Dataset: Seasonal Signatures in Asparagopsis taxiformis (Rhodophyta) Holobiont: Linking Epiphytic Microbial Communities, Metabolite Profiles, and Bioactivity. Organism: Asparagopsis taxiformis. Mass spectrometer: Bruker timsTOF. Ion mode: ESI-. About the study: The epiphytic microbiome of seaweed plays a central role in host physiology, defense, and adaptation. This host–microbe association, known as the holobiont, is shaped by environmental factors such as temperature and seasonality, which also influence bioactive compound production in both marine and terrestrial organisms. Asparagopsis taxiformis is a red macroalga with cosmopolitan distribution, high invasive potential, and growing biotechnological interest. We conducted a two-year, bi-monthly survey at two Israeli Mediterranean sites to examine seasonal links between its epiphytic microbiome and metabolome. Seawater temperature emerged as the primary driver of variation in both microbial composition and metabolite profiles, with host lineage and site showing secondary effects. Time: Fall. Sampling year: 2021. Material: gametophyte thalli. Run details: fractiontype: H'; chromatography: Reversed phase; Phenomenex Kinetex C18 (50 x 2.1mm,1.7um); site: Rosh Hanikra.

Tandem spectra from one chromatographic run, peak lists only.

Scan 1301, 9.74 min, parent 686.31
126.91;100 / 281.25;18 / 312.29;86 / 313.29;36 / 391.02;21 / 476.28;30 / 496.28;45 / 540.27;21 / 641.57;80 / 686.49;24

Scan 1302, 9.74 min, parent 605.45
126.90;13 / 241.21;6 / 255.24;10 / 257.21;14 / 276.94;9 / 349.21;12 / 350.21;6 / 363.22;29 / 365.21;6 / 605.45;100

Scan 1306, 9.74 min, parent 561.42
126.90;10 / 213.19;8 / 225.34;7 / 227.20;100 / 228.20;13 / 241.22;60 / 242.22;13 / 319.19;12 / 333.21;31 / 561.42;91

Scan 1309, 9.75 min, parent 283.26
146.50;10 / 283.26;100

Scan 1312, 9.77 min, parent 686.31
126.91;91 / 312.29;100 / 456.27;13 / 476.28;11 / 496.29;17 / 516.29;16 / 641.57;71

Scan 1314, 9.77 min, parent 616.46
126.91;8 / 140.94;9 / 283.26;12 / 363.19;25 / 364.18;10 / 531.37;21 / 532.38;13 / 601.45;30 / 602.45;7 / 616.46;100

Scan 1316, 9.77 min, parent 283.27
282.25;17 / 283.26;100

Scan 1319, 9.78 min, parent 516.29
473.38;100 / 516.42;74

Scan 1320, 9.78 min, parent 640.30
126.91;100 / 161.10;10 / 300.21;7

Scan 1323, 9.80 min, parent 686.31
126.91;97 / 264.99;18 / 312.29;100 / 313.30;31 / 456.27;15 / 476.28;14 / 496.28;26 / 497.29;26 / 516.29;22 / 641.58;78

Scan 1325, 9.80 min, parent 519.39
387.27;9 / 473.39;100 / 474.39;25 / 475.38;7 / 475.39;7

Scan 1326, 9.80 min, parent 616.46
253.22;19 / 283.26;19 / 363.18;100 / 531.36;14 / 531.38;30 / 532.37;16 / 601.45;87 / 602.45;24 / 616.46;89

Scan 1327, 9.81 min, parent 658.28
241.22;78 / 284.25;98 / 312.29;86 / 658.47;100

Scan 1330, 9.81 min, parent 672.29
126.90;15 / 284.26;43 / 285.26;12 / 339.30;11 / 339.33;82 / 340.33;100 / 341.33;10 / 428.24;10 / 468.25;14 / 611.32;13

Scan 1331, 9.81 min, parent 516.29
165.09;100

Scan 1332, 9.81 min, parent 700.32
264.99;9 / 312.29;100 / 313.29;18 / 416.25;5 / 456.27;9 / 476.27;22 / 496.28;17 / 516.29;24 / 517.29;6 / 641.57;36

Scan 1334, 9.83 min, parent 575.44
241.22;100 / 242.22;13 / 333.21;18 / 334.22;3 / 575.44;90

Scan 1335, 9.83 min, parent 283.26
193.93;1 / 283.01;1 / 283.26;100

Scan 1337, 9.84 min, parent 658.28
126.91;100 / 284.26;47

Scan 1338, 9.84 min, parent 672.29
116.93;29 / 284.26;67 / 285.26;19 / 339.33;100 / 340.33;69 / 429.24;12 / 448.24;15 / 468.25;25 / 469.25;11 / 488.26;12

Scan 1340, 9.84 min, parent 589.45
239.20;15 / 241.22;49 / 253.22;19 / 255.24;18 / 283.27;44 / 333.20;26 / 347.23;32 / 534.35;18 / 587.43;15 / 589.45;100

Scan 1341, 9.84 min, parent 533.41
126.90;5 / 351.29;3 / 473.38;100 / 474.39;39 / 475.39;11 / 533.36;5

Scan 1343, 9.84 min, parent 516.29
515.41;100

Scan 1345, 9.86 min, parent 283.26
265.25;1 / 283.26;100

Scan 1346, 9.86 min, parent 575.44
227.20;3 / 241.22;100 / 242.22;10 / 333.21;23 / 334.22;5 / 575.43;89

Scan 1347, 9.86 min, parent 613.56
283.26;100 / 284.27;17

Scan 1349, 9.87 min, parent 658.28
126.90;100 / 418.25;40

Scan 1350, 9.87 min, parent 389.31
329.29;100

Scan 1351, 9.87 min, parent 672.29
172.49;14 / 255.24;22 / 284.26;100 / 339.33;44 / 340.33;58 / 365.35;15 / 428.24;17 / 488.24;19 / 606.89;17 / 613.32;18

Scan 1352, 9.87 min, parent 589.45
179.10;5 / 253.22;4 / 283.26;100 / 284.27;20 / 305.20;9 / 347.23;11 / 533.35;4 / 535.37;4 / 555.04;4 / 589.45;24

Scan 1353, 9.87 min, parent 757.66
283.26;100 / 284.27;15 / 473.38;7

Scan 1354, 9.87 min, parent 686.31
126.90;100 / 134.90;21 / 235.17;17 / 283.26;33 / 312.29;46 / 313.31;18 / 395.24;18 / 476.27;31 / 641.57;78

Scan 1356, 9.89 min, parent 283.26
265.26;1 / 283.26;100

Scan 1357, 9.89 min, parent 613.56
283.26;100 / 284.27;17

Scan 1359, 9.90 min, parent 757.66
283.26;100 / 284.27;16 / 473.38;5

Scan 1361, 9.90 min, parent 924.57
126.91;4 / 283.26;100 / 284.27;21 / 285.27;2

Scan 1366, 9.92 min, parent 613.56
283.26;100 / 284.27;16

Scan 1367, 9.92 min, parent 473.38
219.09;19 / 473.39;100

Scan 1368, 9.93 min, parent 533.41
115.00;3 / 126.91;4 / 327.26;3 / 473.39;100 / 473.44;3 / 474.39;43 / 475.37;3 / 475.39;9

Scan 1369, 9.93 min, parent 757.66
283.26;100 / 284.27;21 / 473.38;4 / 474.39;2

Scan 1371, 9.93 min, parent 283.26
265.25;1 / 283.26;100

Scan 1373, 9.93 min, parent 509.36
363.19;100 / 509.26;44

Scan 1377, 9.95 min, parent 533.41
126.90;7 / 473.39;100 / 474.39;22 / 475.38;4

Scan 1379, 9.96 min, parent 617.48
283.26;85 / 284.27;100 / 285.27;40 / 363.18;48 / 364.19;28 / 531.37;48 / 532.38;17 / 601.45;39 / 602.45;41 / 617.48;14

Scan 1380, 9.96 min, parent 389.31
329.29;100

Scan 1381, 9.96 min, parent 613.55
283.26;100 / 284.27;17

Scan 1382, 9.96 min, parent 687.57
126.91;31 / 283.27;38 / 312.29;46 / 313.30;24 / 315.19;27 / 456.27;21 / 641.57;100 / 642.58;33 / 643.58;31

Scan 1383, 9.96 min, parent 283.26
265.25;1 / 283.24;1 / 283.26;100

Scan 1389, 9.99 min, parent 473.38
387.27;14 / 473.38;100

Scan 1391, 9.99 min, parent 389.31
329.28;100

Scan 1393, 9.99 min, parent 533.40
126.90;7 / 219.09;6 / 416.84;2 / 457.36;2 / 473.39;100 / 473.82;2 / 474.39;33 / 475.39;7 / 533.35;6

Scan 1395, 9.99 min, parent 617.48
126.90;24 / 283.26;65 / 284.27;50 / 285.27;35 / 363.19;53 / 364.19;27 / 531.38;100 / 532.37;56 / 601.45;52 / 617.48;28

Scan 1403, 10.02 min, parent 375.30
329.28;100

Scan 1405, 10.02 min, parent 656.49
116.04;18 / 126.90;30 / 312.29;39 / 374.24;52 / 656.49;100

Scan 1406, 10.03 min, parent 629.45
253.22;55 / 254.22;38 / 255.23;58 / 297.28;48 / 299.19;42 / 629.42;53 / 629.45;100

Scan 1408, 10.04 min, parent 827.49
235.08;3 / 247.17;78 / 248.17;10 / 253.09;4 / 301.22;100 / 302.22;16 / 483.26;5 / 537.30;9 / 538.31;2 / 768.49;3

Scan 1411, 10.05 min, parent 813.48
126.91;6 / 247.17;84 / 248.17;9 / 253.09;5 / 301.22;100 / 302.22;22 / 537.31;14 / 538.31;5 / 813.48;7 / 813.54;6

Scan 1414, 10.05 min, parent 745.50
126.91;61 / 253.22;24 / 281.25;17 / 350.98;13 / 417.24;19 / 745.50;100

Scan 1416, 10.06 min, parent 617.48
283.27;63 / 284.26;36 / 363.19;96 / 364.19;56 / 531.37;100 / 532.37;39 / 601.45;88 / 602.45;72 / 617.44;36 / 617.48;57

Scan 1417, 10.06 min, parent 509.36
126.90;65 / 363.18;68 / 509.26;100

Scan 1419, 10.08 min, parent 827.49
126.91;2 / 235.08;3 / 247.17;76 / 248.17;14 / 253.09;6 / 301.22;100 / 302.22;18 / 483.26;7 / 537.31;14 / 538.31;4

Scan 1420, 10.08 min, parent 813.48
126.91;6 / 247.17;62 / 248.17;12 / 253.09;8 / 301.22;100 / 302.22;13 / 483.26;7 / 537.31;10 / 538.31;8 / 813.48;8

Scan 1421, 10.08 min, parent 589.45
241.22;71 / 242.22;8 / 255.23;65 / 283.27;47 / 333.21;8 / 347.22;18 / 428.15;13 / 533.35;11 / 535.36;11 / 589.45;100

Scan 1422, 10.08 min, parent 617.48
281.25;22 / 283.26;37 / 284.27;19 / 363.18;71 / 531.37;100 / 532.38;22 / 601.45;51 / 602.45;22 / 617.45;37 / 617.48;29

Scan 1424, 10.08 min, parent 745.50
126.90;67 / 253.22;32 / 281.25;27 / 315.19;11 / 745.50;100

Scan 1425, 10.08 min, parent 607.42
119.03;36 / 607.40;100

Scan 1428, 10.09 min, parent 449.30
363.19;100 / 364.19;44 / 433.26;64 / 434.27;35 / 435.27;18

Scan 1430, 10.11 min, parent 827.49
126.90;4 / 247.17;65 / 248.17;7 / 253.09;9 / 301.22;100 / 302.22;15 / 483.26;6 / 537.31;8 / 538.31;4 / 767.48;3

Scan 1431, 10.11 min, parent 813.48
126.91;7 / 247.17;68 / 248.17;10 / 254.10;6 / 301.22;100 / 302.22;19 / 339.32;6 / 537.30;15 / 538.31;10 / 813.48;6

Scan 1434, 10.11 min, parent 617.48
255.23;19 / 283.26;40 / 284.27;43 / 363.18;100 / 531.37;63 / 532.38;27 / 601.45;79 / 602.45;35 / 617.44;42 / 617.48;19

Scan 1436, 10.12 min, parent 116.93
116.93;100

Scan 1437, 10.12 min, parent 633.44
126.91;100 / 633.45;68

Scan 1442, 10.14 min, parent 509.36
126.90;100 / 363.18;90 / 509.27;95

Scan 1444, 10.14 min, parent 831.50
126.90;39 / 301.21;20 / 302.22;45 / 305.22;18 / 769.63;21 / 785.67;100 / 786.67;54 / 787.67;20 / 795.52;21 / 831.50;41

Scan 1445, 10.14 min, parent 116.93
116.93;100

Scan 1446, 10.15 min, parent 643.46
126.90;31 / 253.22;22 / 254.25;19 / 255.24;24 / 269.25;32 / 283.26;22 / 310.27;18 / 641.57;22 / 643.46;100

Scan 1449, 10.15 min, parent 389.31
329.29;100

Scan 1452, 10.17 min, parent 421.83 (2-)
365.16;69 / 423.42;100

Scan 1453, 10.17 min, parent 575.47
126.91;5 / 227.20;8 / 241.22;34 / 242.22;5 / 333.21;9 / 334.22;5 / 395.35;5 / 575.43;24 / 575.47;100

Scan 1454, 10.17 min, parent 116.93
116.93;100

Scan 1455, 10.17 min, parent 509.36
126.91;86 / 355.32;75 / 433.27;76 / 509.26;100

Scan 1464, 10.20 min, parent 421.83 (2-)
112.99;100 / 126.91;65 / 342.30;67 / 424.42;65

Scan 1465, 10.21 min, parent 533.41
126.90;7 / 457.35;2 / 473.39;100 / 474.39;33 / 475.38;6 / 475.40;5 / 533.35;6

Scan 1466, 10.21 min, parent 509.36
197.08;100

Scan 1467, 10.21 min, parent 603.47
124.93;17 / 126.90;100 / 126.92;22 / 241.22;12 / 255.23;12 / 269.25;32 / 333.20;9 / 603.47;90

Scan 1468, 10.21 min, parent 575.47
125.06;17 / 126.90;13 / 173.08;12 / 241.21;17 / 241.22;65 / 296.21;13 / 296.22;13 / 575.43;51 / 575.47;100

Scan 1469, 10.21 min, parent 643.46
126.90;49 / 269.25;49 / 365.03;28 / 641.57;22 / 643.46;100

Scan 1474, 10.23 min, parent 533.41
219.09;2 / 457.36;3 / 473.38;100 / 474.39;33 / 475.38;9 / 533.35;6

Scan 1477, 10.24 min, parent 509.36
126.91;100 / 433.27;86 / 509.26;79

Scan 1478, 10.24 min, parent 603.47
126.91;100 / 126.92;36 / 149.83;9 / 241.22;20 / 255.23;19 / 269.25;31 / 270.24;10 / 603.47;59

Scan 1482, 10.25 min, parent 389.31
329.29;88 / 330.29;85 / 389.31;100

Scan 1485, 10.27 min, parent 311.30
170.84;11 / 311.17;11 / 311.30;100

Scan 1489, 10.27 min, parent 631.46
241.22;33 / 255.23;54 / 269.25;39 / 631.46;100

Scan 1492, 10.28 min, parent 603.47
126.91;100 / 126.92;30 / 130.95;13 / 241.22;15 / 255.23;34 / 269.25;35 / 603.47;66

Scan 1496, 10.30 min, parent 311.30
221.07;9 / 311.17;13 / 311.30;100

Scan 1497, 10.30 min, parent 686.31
126.91;27 / 283.26;11 / 312.29;17 / 641.57;100 / 642.58;20

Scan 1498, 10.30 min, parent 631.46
241.22;11 / 255.23;29 / 269.24;16 / 269.25;9 / 373.20;9 / 557.04;10 / 631.46;100

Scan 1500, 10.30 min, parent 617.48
126.90;20 / 283.26;19 / 284.27;30 / 363.18;100 / 364.18;44 / 531.37;72 / 532.38;18 / 601.45;85 / 602.46;44 / 617.48;45

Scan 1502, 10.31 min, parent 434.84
339.33;100

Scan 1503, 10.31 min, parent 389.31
329.29;88 / 389.19;29 / 389.31;100
